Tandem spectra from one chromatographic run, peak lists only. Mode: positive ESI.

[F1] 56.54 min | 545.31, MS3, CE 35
m/e           norm. int.
159.2422      50
225.2617      79
298.0745      136
312.6777      121
315.2268      1000
341.4370      38
385.8331      44
397.4489      36
414.2388      735
527.5099      93

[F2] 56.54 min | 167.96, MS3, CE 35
m/e           norm. int.
96.8654       38
98.0940       53
99.1431       74
107.8877      216
109.9464      674
122.0925      101
126.0563      1000
126.9489      180
138.0365      350
149.9814      867

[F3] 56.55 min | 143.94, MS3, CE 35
m/e           norm. int.
125.9360      1000

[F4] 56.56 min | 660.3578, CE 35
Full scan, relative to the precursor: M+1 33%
m/e           norm. int.
255.2153      29
273.2350      25
301.1727      38
319.3163      1000
325.0941      50
480.9910      56

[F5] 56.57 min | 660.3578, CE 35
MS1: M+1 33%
m/e           norm. int.
319.2669      1000
320.3581      845
345.3687      81
481.7974      206
482.4607      81
515.2205      113
542.8596      156
633.4313      90
643.3276      278
652.3901      102

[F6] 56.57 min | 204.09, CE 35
m/e           norm. int.
95.9156       116
113.9433      616
126.0379      557
138.0018      345
143.9311      1000
145.0140      77
150.0743      74
155.9964      235
167.9907      862
186.0627      576

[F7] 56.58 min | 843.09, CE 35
m/e           norm. int.
431.3985      709
601.7632      484
651.3786      202
681.2687      251
689.1569      450
717.0580      1000
765.2413      204
805.1412      383
824.8512      831

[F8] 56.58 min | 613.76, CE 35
m/e           norm. int.
453.0650      1000
481.8074      446
531.6570      325
541.2156      471
555.4445      312
556.2910      612
567.5683      551
568.7045      420
595.1942      305
596.4557      317

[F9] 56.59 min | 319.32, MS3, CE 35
m/e           norm. int.
133.1447      51
167.7435      53
179.0099      39
193.1512      52
227.0227      76
255.0861      140
261.1956      45
273.2186      583
283.4801      55
301.2810      1000

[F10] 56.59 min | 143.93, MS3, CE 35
m/e           norm. int.
126.0267      1000

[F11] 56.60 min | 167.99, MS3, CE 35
m/e           norm. int.
110.0752      405
122.0527      167
125.9955      1000
137.8299      44
142.2174      83
149.8764      126

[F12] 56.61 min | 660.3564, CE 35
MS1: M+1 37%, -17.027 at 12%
m/e           norm. int.
255.2057      32
283.2397      40
301.1440      26
319.2319      1000
462.3972      35
480.9495      107
495.9230      46
601.4789      36

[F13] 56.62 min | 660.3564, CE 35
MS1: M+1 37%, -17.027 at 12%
m/e           norm. int.
255.3214      124
256.2211      103
319.1881      701
320.2252      1000
346.4196      282
465.5269      104
571.3887      133
574.4897      106
582.8868      235
642.8917      244

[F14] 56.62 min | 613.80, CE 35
m/e           norm. int.
510.2324      763
576.1751      1000

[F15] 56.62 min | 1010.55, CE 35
m/e           norm. int.
590.2107      391
731.4294      326
780.5110      316
879.3524      73
925.9854      1000
937.7130      121
941.4420      376
980.5208      306
983.6378      981
992.2969      286

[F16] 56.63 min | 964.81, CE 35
m/e           norm. int.
296.5377      180
735.1548      196
932.7881      251
934.9272      1000

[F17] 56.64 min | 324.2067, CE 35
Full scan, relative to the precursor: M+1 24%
m/e           norm. int.
212.1081      28
268.1525      1000

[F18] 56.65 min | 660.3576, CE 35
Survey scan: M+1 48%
m/e           norm. int.
229.2395      29
255.2946      32
273.1986      40
301.2072      32
319.3044      1000
480.4869      68
570.3143      33
624.0435      85
641.8723      26
643.0816      47

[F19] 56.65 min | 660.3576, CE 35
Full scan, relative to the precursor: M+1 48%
m/e           norm. int.
319.2761      723
320.2418      1000
324.9306      101
597.1267      153
598.0556      175
606.8642      692
607.9468      171
615.5861      122
619.4791      221
624.9733      201

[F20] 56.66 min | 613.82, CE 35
m/e           norm. int.
308.7867      553
395.3907      524
397.3328      434
427.0544      370
498.2855      440
507.3467      512
568.5109      558
595.1196      346
596.3572      736
604.1328      1000

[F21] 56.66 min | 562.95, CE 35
m/e           norm. int.
173.1365      127
345.3101      183
363.8110      202
393.0902      211
415.1890      101
481.2111      209
521.0902      186
526.7974      1000
532.3705      307
544.8159      844

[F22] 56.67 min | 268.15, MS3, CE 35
m/e           norm. int.
212.0811      1000
252.1632      53

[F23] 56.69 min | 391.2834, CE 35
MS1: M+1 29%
m/e           norm. int.
149.0711      1000
150.0538      388
166.8727      754
209.0488      302
279.0319      435
280.1348      890
343.1355      662
357.0550      621
373.9333      869
374.8124      583

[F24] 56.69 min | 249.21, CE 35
m/e           norm. int.
100.8555      92
116.9228      130
172.9069      1000
174.8867      118
179.0738      37
203.1531      112
207.1522      48
213.1599      54
220.9671      64
231.0319      435

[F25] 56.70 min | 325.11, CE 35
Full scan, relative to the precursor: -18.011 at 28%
m/e           norm. int.
212.1383      33
268.2043      1000
269.2678      356
288.9821      70
307.0715      77

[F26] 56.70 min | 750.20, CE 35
m/e           norm. int.
585.0278      257
620.4581      761
656.0268      471
717.2449      848
732.2335      1000

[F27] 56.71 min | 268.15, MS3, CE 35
m/e           norm. int.
212.0236      1000
252.1482      52

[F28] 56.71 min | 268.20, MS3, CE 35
m/e           norm. int.
212.0331      1000
252.2084      66

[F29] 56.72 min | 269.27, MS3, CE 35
m/e           norm. int.
121.9325      22
167.0570      32
184.1071      103
196.9470      47
212.0878      396
213.1183      1000
253.1954      121

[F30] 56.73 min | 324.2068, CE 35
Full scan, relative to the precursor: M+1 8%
m/e           norm. int.
212.1126      23
268.2381      1000

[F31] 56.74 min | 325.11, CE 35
m/e           norm. int.
212.0946      30
268.1359      1000
269.2354      255
289.0248      34
307.2516      61

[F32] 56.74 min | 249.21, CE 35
m/e           norm. int.
114.9121      328
116.9967      84
173.0081      1000
174.9784      94
179.0253      35
190.0988      36
207.0373      48
213.1845      38
220.9536      52
231.1498      172

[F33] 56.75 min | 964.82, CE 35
m/e           norm. int.
475.1171      305
634.3761      750
800.3096      439
816.2842      226
838.5264      305
919.6434      251
921.2544      547
934.4890      821
938.7963      781
943.7183      1000

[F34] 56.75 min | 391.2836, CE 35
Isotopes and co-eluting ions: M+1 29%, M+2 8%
m/e           norm. int.
148.9974      957
149.9225      839
153.0398      565
167.0298      435
279.1265      1000
279.8992      840
343.2262      793
369.6655      560
374.2693      750
375.1460      802

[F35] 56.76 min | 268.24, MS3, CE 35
m/e           norm. int.
212.1191      1000
252.1306      39

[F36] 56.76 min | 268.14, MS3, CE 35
m/e           norm. int.
212.0348      1000
252.1413      28

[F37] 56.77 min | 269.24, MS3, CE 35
m/e           norm. int.
212.1104      304
213.1189      1000
253.2198      101

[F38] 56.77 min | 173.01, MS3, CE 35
m/e           norm. int.
98.8411       140
114.8624      826
116.9747      1000

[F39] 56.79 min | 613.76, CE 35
m/e           norm. int.
297.0966      240
329.2607      223
433.1127      303
443.4225      524
517.1279      200
544.3991      300
553.6878      688
578.2009      213
592.8746      216
595.3701      1000

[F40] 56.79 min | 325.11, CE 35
m/e           norm. int.
212.1040      23
268.1374      1000
269.1790      345
288.9905      21
307.2394      66

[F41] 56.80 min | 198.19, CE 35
m/e           norm. int.
80.9486       470
83.0403       787
96.9024       762
107.0153      702
111.0250      472
113.8673      536
121.0113      1000
125.1409      427
128.0402      426
180.0896      826

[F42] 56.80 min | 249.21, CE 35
m/e           norm. int.
114.8980      187
116.9128      80
171.0035      31
173.0015      1000
174.9295      122
189.1785      79
191.0760      41
193.0549      46
203.1839      86
231.0120      202

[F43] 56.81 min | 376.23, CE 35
m/e           norm. int.
239.1126      375
303.7006      214
305.1798      462
309.1286      605
327.0618      456
341.3148      348
345.0704      1000
348.2686      246
357.9104      456
358.8076      820

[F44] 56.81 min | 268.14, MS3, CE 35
m/e           norm. int.
184.1863      26
212.0300      1000
252.1082      88

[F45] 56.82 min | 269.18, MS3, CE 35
m/e           norm. int.
167.0463      38
197.1089      28
212.3135      270
213.1706      1000
253.2926      193

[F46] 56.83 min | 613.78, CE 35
m/e           norm. int.
406.1376      805
498.1000      777
514.7009      594
519.4724      949
556.1832      778
564.6990      809
577.1236      1000
578.2341      834
595.3068      731
596.1863      950

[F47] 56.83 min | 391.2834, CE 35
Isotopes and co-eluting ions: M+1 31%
m/e           norm. int.
149.0169      1000
149.9589      240
163.1097      380
166.9626      258
168.9548      182
279.1410      584
280.0170      409
343.1465      718
356.9870      648
361.0530      243

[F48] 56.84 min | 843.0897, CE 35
m/e           norm. int.
346.4369      312
824.9015      1000

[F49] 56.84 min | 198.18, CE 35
m/e           norm. int.
80.8988       360
82.9862       351
94.9305       469
96.9962       873
99.9293       319
106.9871      598
111.1350      400
125.0105      422
127.9066      327
180.0441      1000

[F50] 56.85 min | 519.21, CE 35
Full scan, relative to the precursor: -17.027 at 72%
m/e           norm. int.
429.1360      374
431.2239      271
454.8394      235
456.1451      200
465.1788      302
469.5482      206
473.0374      770
475.0829      304
499.0036      475
501.1010      1000

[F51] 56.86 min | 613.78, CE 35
m/e           norm. int.
348.0807      355
353.6670      241
395.1774      1000
496.1309      415
523.1514      422
541.4941      432
571.3641      280
579.3909      295
583.4971      677
595.1414      965

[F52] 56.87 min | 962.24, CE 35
m/e           norm. int.
313.1515      179
514.1282      316
768.7421      934
825.3105      593
868.6286      246
883.1913      1000
900.4861      127
943.4944      311
944.6832      123

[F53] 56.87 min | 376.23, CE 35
m/e           norm. int.
211.2001      165
287.2475      345
291.3285      165
309.0765      182
313.3788      348
327.1322      637
335.0682      202
340.8996      1000
358.1546      584
359.1679      932

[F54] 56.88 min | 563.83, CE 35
m/e           norm. int.
268.2205      473
311.1093      355
387.7674      251
438.0968      531
461.2069      802
518.3763      442
519.9467      229
528.2841      295
545.4992      1000
547.2335      812

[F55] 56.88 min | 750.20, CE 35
m/e           norm. int.
279.2147      106
655.3813      224
658.7602      249
662.3032      171
663.4391      608
690.2176      1000
703.3314      216
711.2859      326
713.2421      407
723.1002      387

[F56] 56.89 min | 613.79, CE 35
m/e           norm. int.
316.7197      148
359.0319      54
444.6893      103
510.9759      143
550.0958      192
577.2070      351
595.3773      891
596.4413      389
599.9084      1000

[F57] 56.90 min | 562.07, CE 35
m/e           norm. int.
245.2850      1000
313.0858      235
377.2764      541
462.0988      643
507.6190      381
512.7729      856
524.3151      928
525.8454      596
534.6332      342
543.7811      642

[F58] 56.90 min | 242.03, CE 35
m/e           norm. int.
178.1458      64
180.0641      94
186.1892      62
195.1854      51
200.9337      1000
214.2079      259
219.1581      153
223.1633      158
224.2335      587
227.2188      50

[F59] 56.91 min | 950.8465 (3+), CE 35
m/e           norm. int.
1920.6324     262
1924.8546     466
1946.1682     495
1974.0090     710
1976.4471     307
1978.8571     237
1981.6150     1000
1984.2786     362
1988.4945     683
1999.8314     372

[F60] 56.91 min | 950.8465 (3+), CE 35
m/e           norm. int.
1849.4558     231
1910.8855     237
1926.1298     162
1937.5763     829
1948.0616     133
1953.2834     639
1971.1544     171
1979.9900     184
1991.0199     1000
1992.5760     824

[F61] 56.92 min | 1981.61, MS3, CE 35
m/e           norm. int.
1898.5808     757
1910.6685     882
1932.2131     548
1936.5520     471
1937.2668     614
1937.9783     1000
1947.4963     729
1951.3860     455
1963.6650     621
1970.2849     556

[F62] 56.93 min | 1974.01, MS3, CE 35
m/e           norm. int.
1879.5476     533
1907.9407     150
1925.6543     1000
1929.1382     234
1951.7249     216
1955.8088     137
1958.5930     417
1959.2258     184
1970.6274     197
1971.7249     121

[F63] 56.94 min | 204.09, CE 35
m/e           norm. int.
95.9076       127
113.8687      464
125.9301      441
126.9175      74
137.9787      241
143.9384      877
149.9525      54
156.0496      201
167.9110      1000
186.0070      416

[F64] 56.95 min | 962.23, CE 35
m/e           norm. int.
441.5029      316
683.3453      185
711.9733      152
759.6509      193
762.8619      185
765.3610      140
839.0370      140
913.3107      851
916.3188      571
947.4752      1000

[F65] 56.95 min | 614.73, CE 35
m/e           norm. int.
225.0644      253
391.7950      222
428.5078      272
513.3118      174
567.9369      167
573.0963      174
579.1077      253
586.4080      148
596.7028      1000
605.5299      159

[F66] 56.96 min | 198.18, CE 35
m/e           norm. int.
82.9918       559
95.0869       393
110.9617      541
114.0178      336
121.0794      521
125.1173      393
128.0113      596
163.0216      301
179.9447      1000
181.1546      324

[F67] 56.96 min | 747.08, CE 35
m/e           norm. int.
403.4302      285
423.4185      498
571.1336      766
582.5468      363
587.0694      317
590.9898      739
729.1711      1000
742.6316      286

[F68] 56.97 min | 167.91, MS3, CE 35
m/e           norm. int.
97.9385       104
110.0320      405
125.9782      1000
126.9575      221
137.9666      190
149.9385      410

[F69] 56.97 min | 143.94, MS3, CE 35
m/e           norm. int.
125.8848      1000

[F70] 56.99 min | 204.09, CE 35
m/e           norm. int.
95.9376       122
113.9248      561
125.9505      430
137.8767      229
143.9979      819
145.0123      67
149.9849      50
155.9272      221
167.9891      1000
186.0700      414

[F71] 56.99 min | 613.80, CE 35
m/e           norm. int.
358.3045      423
367.2932      244
496.9247      310
520.1495      280
523.1387      404
574.0467      1000
577.1038      344
577.9930      272
596.2592      153
605.0211      449

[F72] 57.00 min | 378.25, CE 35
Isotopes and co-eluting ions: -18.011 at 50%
m/e           norm. int.
144.8163      353
159.1472      153
177.1374      133
228.9209      137
288.7559      438
299.7690      135
311.2897      476
359.9283      602
361.0305      1000
369.8966      165

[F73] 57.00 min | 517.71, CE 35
m/e           norm. int.
255.2397      196
299.1655      146
365.0168      384
440.8435      192
468.5301      458
472.6694      901
485.2046      254
498.9475      1000
499.7599      172
500.4547      800

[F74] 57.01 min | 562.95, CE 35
m/e           norm. int.
312.1688      153
481.2449      159
491.5711      174
497.5316      504
505.7657      183
527.1220      274
542.4299      236
543.1076      192
544.3065      527
545.2811      1000

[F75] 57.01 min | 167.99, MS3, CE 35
m/e           norm. int.
108.0204      189
108.7463      200
109.9942      899
125.8223      1000
126.8278      224
137.7827      126
150.0777      877

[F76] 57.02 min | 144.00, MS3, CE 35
m/e           norm. int.
125.9755      1000

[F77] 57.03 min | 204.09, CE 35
m/e           norm. int.
95.9209       102
113.9343      722
125.9836      470
138.0162      331
143.9764      957
149.9339      77
156.0046      201
162.9228      69
167.9942      1000
186.0806      688

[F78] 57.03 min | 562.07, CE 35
m/e           norm. int.
366.9537      265
381.7706      202
444.9834      180
454.0822      301
471.2087      344
495.1880      325
520.0599      433
538.5004      1000
544.4982      238
553.0075      659

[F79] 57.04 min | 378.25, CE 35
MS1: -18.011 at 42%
m/e           norm. int.
156.8043      259
193.0478      181
199.1916      166
315.1390      176
329.1963      504
335.1764      175
342.8458      473
347.1592      305
360.1275      931
360.9939      1000

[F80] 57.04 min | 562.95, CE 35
m/e           norm. int.
256.9903      328
455.2910      566
459.1210      280
473.3177      525
490.8400      466
513.4633      619
517.3174      238
520.9127      248
524.8519      615
545.2350      1000

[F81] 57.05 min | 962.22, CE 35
m/e           norm. int.
336.9753      299
495.2769      411
497.3251      370
575.4659      234
742.1950      327
742.8212      596
758.1087      432
862.3785      1000
885.0521      703
897.3370      161

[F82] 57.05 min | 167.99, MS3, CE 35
m/e           norm. int.
79.9515       69
98.8884       76
107.9776      59
109.4609      323
110.1182      635
123.9182      146
125.9099      1000
126.9554      233
137.8873      382
150.0714      773

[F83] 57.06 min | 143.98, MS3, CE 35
m/e           norm. int.
126.0063      1000

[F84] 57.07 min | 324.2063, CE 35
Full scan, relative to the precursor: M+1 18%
m/e           norm. int.
212.0526      26
268.1564      1000

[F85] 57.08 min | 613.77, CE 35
m/e           norm. int.
522.2236      628
552.3722      278
564.0331      329
567.2255      224
577.0632      376
583.1854      235
588.0216      278
595.8495      1000
596.5753      319
601.9604      306

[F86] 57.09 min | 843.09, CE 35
m/e           norm. int.
265.7102      120
337.2570      99
491.4657      399
727.4542      367
728.6230      628
777.6182      1000
814.0647      357
821.0157      208

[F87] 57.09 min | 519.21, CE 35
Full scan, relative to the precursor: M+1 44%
m/e           norm. int.
221.2573      375
225.1199      513
357.3096      425
398.4666      606
456.2534      699
469.9711      791
483.2040      501
500.1962      392
500.9968      1000
501.9106      650

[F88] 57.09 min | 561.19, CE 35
m/e           norm. int.
443.3004      165
502.2386      394
505.9423      1000
533.7998      916

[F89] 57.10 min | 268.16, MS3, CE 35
m/e           norm. int.
212.1387      1000
252.2443      72

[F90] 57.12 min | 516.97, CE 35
m/e           norm. int.
381.1569      200
397.8877      169
449.9503      204
469.3273      194
475.9453      196
481.3195      217
494.4190      312
498.4119      1000
499.3252      470
504.3535      243

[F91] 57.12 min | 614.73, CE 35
m/e           norm. int.
215.1188      154
377.4263      201
429.5262      250
435.3769      231
444.4686      987
477.4772      289
570.1224      1000
573.9012      160
596.9627      231

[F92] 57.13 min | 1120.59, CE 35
m/e           norm. int.
412.4451      655
589.2458      732
1002.5126     909
1098.2882     1000
1102.8989     397

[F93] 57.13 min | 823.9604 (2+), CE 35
m/e           norm. int.
508.4004      134
579.1949      192
607.1678      819
671.6616      187
758.1989      133
779.7285      209
805.1109      140
1039.4967     1000
1052.2632     210
1134.4564     131

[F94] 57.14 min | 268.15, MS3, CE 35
m/e           norm. int.
212.0598      1000
252.1071      24

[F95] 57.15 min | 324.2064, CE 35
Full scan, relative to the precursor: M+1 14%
m/e           norm. int.
212.1644      23
268.1860      1000

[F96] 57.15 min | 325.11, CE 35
m/e           norm. int.
268.1563      1000
269.1813      193
307.1766      65

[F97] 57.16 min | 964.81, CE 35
m/e           norm. int.
277.1893      331
436.7382      533
708.8182      366
733.7296      221
763.2643      201
859.6717      1000
860.3209      224
920.9152      592
935.3327      399
950.7910      655

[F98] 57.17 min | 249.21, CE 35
m/e           norm. int.
154.9406      46
172.9102      1000
175.0728      98
189.0701      64
191.1916      65
192.9518      36
203.0817      44
207.0342      43
231.0778      342
241.2449      27

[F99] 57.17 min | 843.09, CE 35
m/e           norm. int.
343.3802      405
607.0427      361
645.4609      1000
770.2902      405
796.6950      207
824.8889      453

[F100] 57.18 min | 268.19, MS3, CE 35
m/e           norm. int.
212.0713      1000
252.1991      60

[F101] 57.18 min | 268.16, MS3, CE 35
m/e           norm. int.
212.0993      1000
252.1061      82

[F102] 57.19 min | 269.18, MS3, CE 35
m/e           norm. int.
212.0252      367
213.0654      1000
253.1288      76

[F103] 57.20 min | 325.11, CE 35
m/e           norm. int.
212.0566      28
268.1315      1000
269.1920      348
288.9732      52
306.6875      26
307.3237      52

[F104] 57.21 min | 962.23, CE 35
m/e           norm. int.
541.4461      207
742.8330      159
757.8085      635
799.1815      279
800.6546      146
809.3432      133
894.4442      203
900.7813      190
922.6926      1000
923.4324      302

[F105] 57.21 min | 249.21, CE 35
m/e           norm. int.
106.8588      33
114.9326      116
116.8410      92
133.1248      38
172.9568      1000
174.8723      66
189.1335      56
193.1313      73
221.1609      87
231.0573      269

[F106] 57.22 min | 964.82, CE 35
m/e           norm. int.
310.9072      308
771.3870      442
831.8355      313
867.5860      515
887.6332      82
889.5452      240
906.5594      356
929.0363      225
938.0481      1000
943.9980      325

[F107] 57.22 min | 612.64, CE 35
m/e           norm. int.
235.1876      423
422.9144      1000
504.7988      816
533.3082      479
552.4774      632
566.1689      583
576.4197      721
578.3714      417
593.7186      952
595.5056      755

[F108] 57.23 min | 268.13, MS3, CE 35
m/e           norm. int.
212.0737      1000
252.1678      56

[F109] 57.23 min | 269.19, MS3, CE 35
m/e           norm. int.
212.0366      155
213.1711      1000
253.2564      80

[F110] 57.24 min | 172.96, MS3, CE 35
m/e           norm. int.
59.1448       150
96.4062       554
114.8002      232
116.9216      1000

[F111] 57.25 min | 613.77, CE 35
m/e           norm. int.
343.2880      625
381.6580      434
396.9702      324
523.0963      998
549.2217      198
553.1730      1000
569.7829      380
595.2596      293

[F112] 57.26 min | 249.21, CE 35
m/e           norm. int.
100.8895      52
114.8593      221
172.9227      1000
175.0334      84
189.1328      34
191.0362      37
193.1810      39
203.0764      91
213.1260      51
231.1554      294

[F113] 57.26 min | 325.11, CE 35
m/e           norm. int.
259.0775      23
268.1102      1000
269.1841      514
288.7967      90
303.6921      33
307.0908      149

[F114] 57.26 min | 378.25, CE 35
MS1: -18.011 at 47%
m/e           norm. int.
145.0728      180
288.1179      191
288.8423      268
327.1745      135
329.1102      274
336.9882      253
342.1404      268
343.0289      362
360.4225      1000
361.0764      729

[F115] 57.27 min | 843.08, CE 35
m/e           norm. int.
347.1134      87
444.0280      160
483.1424      87
720.4731      236
777.1324      608
834.1397      1000

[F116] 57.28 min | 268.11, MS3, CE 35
m/e           norm. int.
212.1434      1000
252.1492      85

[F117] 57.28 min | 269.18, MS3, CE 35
m/e           norm. int.
196.1808      21
209.1299      26
212.1631      390
213.0286      1000
253.3613      39

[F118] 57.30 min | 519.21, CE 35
m/e           norm. int.
217.0483      215
299.9537      326
422.8862      181
428.4109      146
469.4891      294
473.2564      385
483.9221      559
491.3276      1000
500.8522      625
501.7460      916

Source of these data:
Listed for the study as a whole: food metagenome, blank sample
MS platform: LTQ-FT (Thermo Fisher Scientific)
This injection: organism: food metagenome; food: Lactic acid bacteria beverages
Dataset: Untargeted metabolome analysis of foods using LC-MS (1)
